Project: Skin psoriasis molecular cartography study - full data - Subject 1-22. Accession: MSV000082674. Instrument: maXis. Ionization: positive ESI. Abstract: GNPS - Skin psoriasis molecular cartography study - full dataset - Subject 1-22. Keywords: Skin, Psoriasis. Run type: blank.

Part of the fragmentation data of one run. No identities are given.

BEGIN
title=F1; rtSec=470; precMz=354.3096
75.0252  27
95.0149  53
99.0623  80
113.0327  28
113.0768  34
115.0588  32
121.0711  32
125.1349  39
130.0776  32
131.0882  105
147.0787  42
163.1131  28
253.2874  39
295.2797  31
313.2892  220
314.2950  45
331.3045  1000
332.3045  274
333.2946  51
349.3017  49
349.3262  71
350.3157  78
END

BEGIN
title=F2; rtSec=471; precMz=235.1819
86.0968  81
235.1811  1000
END

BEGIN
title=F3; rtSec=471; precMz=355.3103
79.0235  65
95.0200  40
95.0865  32
108.0584  34
113.0780  38
117.0756  59
131.0912  112
139.0736  35
139.1498  32
146.1125  33
147.0812  29
251.2045  31
253.2903  49
257.2289  36
295.2769  42
313.2922  291
314.2968  74
331.3033  1000
332.3036  398
333.3043  115
349.3058  67
353.2829  55
END

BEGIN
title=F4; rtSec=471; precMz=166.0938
83.0569  426
124.0863  1000
125.0702  320
151.0159  387
END

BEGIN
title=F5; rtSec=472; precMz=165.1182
124.0869  527
125.0698  187
165.1148  1000
END

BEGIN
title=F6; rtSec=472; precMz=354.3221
78.0059  36
83.0868  33
89.0437  46
99.0606  86
101.0413  54
117.0724  151
131.0905  77
145.0979  53
148.0826  36
149.0956  33
159.1203  44
164.0578  33
205.0820  39
211.1950  48
253.1466  35
285.2634  38
313.2931  136
331.3003  1000
332.3038  210
333.2975  38
349.3124  100
354.3173  708
END

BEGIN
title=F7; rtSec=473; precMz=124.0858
96.0689  36
124.0868  1000
END

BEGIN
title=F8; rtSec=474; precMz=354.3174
85.0465  42
99.0617  31
107.0511  35
111.0619  42
113.0827  34
115.0552  42
127.0938  34
146.1089  36
149.0964  34
169.1421  32
180.8763  41
245.2316  32
257.2192  40
293.2663  37
311.2806  47
313.2925  191
314.2949  67
331.3037  765
331.3601  32
332.3061  230
333.2892  39
354.3189  1000
END

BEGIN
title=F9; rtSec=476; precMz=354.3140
77.0115  35
95.0176  86
97.0480  41
98.0554  60
101.0373  40
111.0596  51
113.0832  43
117.0725  68
121.0704  64
131.0863  103
135.0672  40
135.0875  43
163.1186  39
167.1813  38
261.2265  44
313.2967  270
331.3033  1000
332.3071  219
333.2947  53
339.2987  48
349.3110  81
354.3190  749
END

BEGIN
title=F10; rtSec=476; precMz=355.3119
87.0562  19
95.0161  75
99.0639  42
101.0405  17
113.0238  19
113.0757  42
117.0763  16
126.0312  18
135.0858  21
145.0974  17
147.0853  16
194.1063  18
271.2443  17
295.2857  21
313.2913  133
314.3004  45
331.3027  1000
332.3013  188
333.3033  61
349.3133  97
350.3117  18
353.3085  35
END

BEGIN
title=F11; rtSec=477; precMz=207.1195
148.0803  254
165.1097  1000
166.0952  972
166.1129  663
END

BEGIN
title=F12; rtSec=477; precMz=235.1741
86.0980  1000
213.9163  310
END

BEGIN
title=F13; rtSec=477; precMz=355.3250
85.0458  30
95.0147  39
97.0114  30
97.0443  31
97.1030  42
99.0610  43
117.0709  46
119.0759  31
131.0858  24
191.1796  33
230.1352  23
257.2379  23
313.2874  204
314.2957  34
329.2701  24
331.3019  1000
332.3057  233
333.3041  41
336.3155  23
349.3153  48
350.3127  24
353.2752  32
END

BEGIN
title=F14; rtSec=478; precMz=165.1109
82.0251  104
124.0859  956
125.0765  115
148.0821  109
165.1125  1000
END

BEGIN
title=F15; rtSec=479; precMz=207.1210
124.0868  62
148.0890  68
150.0659  91
165.1136  537
166.0975  134
177.0161  52
190.0963  47
191.1171  50
207.1218  1000
END

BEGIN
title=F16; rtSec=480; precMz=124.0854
107.0587  25
124.0855  1000
END

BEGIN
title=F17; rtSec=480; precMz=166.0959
83.0597  33
124.0892  99
125.0674  87
149.0812  15
150.8370  15
166.0974  1000
END

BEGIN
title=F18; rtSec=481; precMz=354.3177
77.0038  45
79.0210  25
93.0372  33
95.0172  58
97.0995  58
113.0791  35
121.0696  24
135.0828  50
139.0976  23
147.0810  47
148.0883  35
149.1049  26
165.0959  24
211.0435  25
255.1008  25
313.2907  210
314.2969  76
331.3026  911
332.3063  282
333.2998  69
349.3155  127
354.3182  1000
END

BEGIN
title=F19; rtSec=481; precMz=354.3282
77.0077  28
93.0397  32
95.0155  68
95.0846  31
97.1014  55
99.0637  27
107.9649  32
117.0740  38
119.0933  38
131.0905  56
147.0827  61
151.0026  30
221.1558  32
252.2686  30
285.2558  28
307.2624  26
313.2942  198
324.3299  32
331.3003  1000
332.3047  252
333.2971  59
349.3118  112
END

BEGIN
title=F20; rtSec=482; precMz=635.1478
168.0338  298
171.1313  448
175.1351  306
194.0195  343
223.0702  448
243.0806  351
253.9072  276
266.2657  410
299.3028  343
308.8120  246
327.2834  291
333.2362  485
365.2361  403
377.1013  351
384.1893  261
415.1777  328
543.7703  276
631.5544  358
632.4785  246
633.1422  1000
633.2855  254
635.1433  575
END

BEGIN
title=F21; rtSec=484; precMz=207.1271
147.0738  720
148.0823  660
150.0700  650
162.1035  460
165.1143  1000
166.0967  520
166.1188  690
167.0781  510
END

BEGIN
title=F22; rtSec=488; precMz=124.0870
123.0916  45
123.9661  14
124.0374  167
124.0866  1000
124.1590  6
END

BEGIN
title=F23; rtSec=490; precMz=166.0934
109.0006  45
124.0861  274
125.0814  35
166.0961  1000
END

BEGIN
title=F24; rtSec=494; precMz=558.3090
83.0608  271
166.0647  337
166.0944  283
167.0902  192
168.0365  696
169.0290  125
169.0761  300
228.0413  321
245.1670  133
260.8612  142
269.1981  213
275.0923  179
336.1634  112
362.7524  142
372.0977  192
393.2953  179
413.2677  1000
414.2787  354
414.9844  54
492.9404  104
495.3062  162
END

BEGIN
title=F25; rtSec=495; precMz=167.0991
124.0867  1000
125.0792  156
126.0700  238
150.0639  135
151.0118  645
167.0971  603
END

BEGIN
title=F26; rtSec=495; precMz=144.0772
101.0691  328
104.0456  204
121.9666  1000
122.0263  53
144.0761  311
END

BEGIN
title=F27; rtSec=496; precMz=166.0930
120.0802  32
124.0899  355
125.0728  33
125.9658  29
164.1855  24
166.0967  1000
END

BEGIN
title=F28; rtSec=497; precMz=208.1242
149.0712  832
165.1132  953
166.1156  1000
END

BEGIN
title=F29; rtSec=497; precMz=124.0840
123.0914  38
124.0362  122
124.0871  1000
124.1156  15
END

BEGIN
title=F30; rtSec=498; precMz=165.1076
107.0616  399
109.0973  209
110.0717  250
120.0643  295
124.0869  1000
END

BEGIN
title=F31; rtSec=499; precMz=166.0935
124.0874  1000
125.0714  153
149.0925  217
151.0045  168
END

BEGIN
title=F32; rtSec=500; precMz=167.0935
120.0791  270
124.0883  1000
125.0884  388
151.0095  92
167.0954  964
END

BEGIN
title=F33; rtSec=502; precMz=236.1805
87.0989  1000
127.0560  946
164.0798  473
236.1820  909
END

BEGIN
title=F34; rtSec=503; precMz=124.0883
107.0613  19
124.0863  1000
END

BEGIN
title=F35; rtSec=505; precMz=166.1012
97.0706  14
107.0476  44
120.0792  30
123.0936  41
124.0875  448
125.0913  39
166.0977  1000
END

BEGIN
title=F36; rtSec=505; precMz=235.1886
86.0948  1000
173.1590  314
210.9766  307
219.0521  293
END

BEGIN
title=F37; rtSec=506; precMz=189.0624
107.0615  483
147.0537  1000
177.2017  121
END

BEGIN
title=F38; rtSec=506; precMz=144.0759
84.0428  134
85.0410  289
102.0736  236
121.9653  1000
123.9671  228
129.0294  215
144.0754  642
END

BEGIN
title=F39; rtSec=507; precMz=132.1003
86.0943  498
87.0921  205
132.1032  1000
END

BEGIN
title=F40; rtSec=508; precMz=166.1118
123.0884  41
124.0876  1000
125.0785  205
148.0775  28
END

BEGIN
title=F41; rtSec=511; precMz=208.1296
107.0841  160
148.0874  154
150.0649  676
165.1135  1000
166.0981  394
167.0895  151
168.0770  436
191.1372  170
END

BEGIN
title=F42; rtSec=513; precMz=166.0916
80.9506  151
95.0507  95
124.0869  1000
125.0803  221
126.0781  141
148.0870  231
END

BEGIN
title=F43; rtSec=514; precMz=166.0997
83.0610  33
109.0318  13
124.0876  169
125.0719  30
166.0974  1000
END

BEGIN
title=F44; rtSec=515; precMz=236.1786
84.0156  208
86.0943  1000
93.0670  217
147.0145  208
195.0997  235
218.0996  158
END

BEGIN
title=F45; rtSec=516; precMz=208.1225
149.0200  39
150.0639  557
162.0941  122
165.1141  1000
165.1551  122
166.1014  243
168.0776  222
191.1463  133
208.1226  122
END

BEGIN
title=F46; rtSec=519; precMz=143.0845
84.0511  118
85.0367  141
101.0364  134
101.0696  340
102.0707  109
126.0583  139
143.0811  1000
END

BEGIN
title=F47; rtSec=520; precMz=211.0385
151.0602  214
152.0058  465
168.0751  1000
169.0783  242
195.0119  223
END

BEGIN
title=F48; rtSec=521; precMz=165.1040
84.0466  109
120.9855  160
124.0854  1000
125.0844  86
148.0965  103
END

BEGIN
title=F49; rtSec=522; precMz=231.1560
148.0888  681
149.0733  696
189.1075  536
190.9013  522
191.1005  420
204.1339  1000
231.1597  551
END

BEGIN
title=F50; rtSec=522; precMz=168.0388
85.0408  250
126.0698  159
127.0473  237
150.0653  216
151.0136  1000
152.0034  293
168.0417  711
END

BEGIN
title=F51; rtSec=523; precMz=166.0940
123.9132  55
124.0840  201
148.0855  49
153.0469  15
166.0968  1000
END

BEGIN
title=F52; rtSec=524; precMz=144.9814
103.0459  129
103.9551  110
104.0453  612
121.9648  379
129.0217  131
144.9839  1000
END

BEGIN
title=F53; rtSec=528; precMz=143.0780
84.0412  108
84.0587  103
101.0701  631
102.0721  101
121.9628  157
143.0812  1000
END

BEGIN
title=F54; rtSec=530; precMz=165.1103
124.0852  397
148.0839  50
165.1132  1000
END

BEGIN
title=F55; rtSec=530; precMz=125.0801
124.0379  18
124.0876  1000
125.0840  216
END

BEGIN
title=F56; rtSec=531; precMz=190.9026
126.0630  729
130.9936  390
146.1114  1000
END

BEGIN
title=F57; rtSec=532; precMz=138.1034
96.0516  182
121.0410  220
138.1005  1000
END

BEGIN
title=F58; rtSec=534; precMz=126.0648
85.0721  79
126.0680  1000
END

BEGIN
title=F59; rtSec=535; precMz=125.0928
83.0609  1000
END

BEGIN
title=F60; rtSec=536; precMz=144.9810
104.0447  167
121.9642  707
131.9621  101
144.9820  1000
END
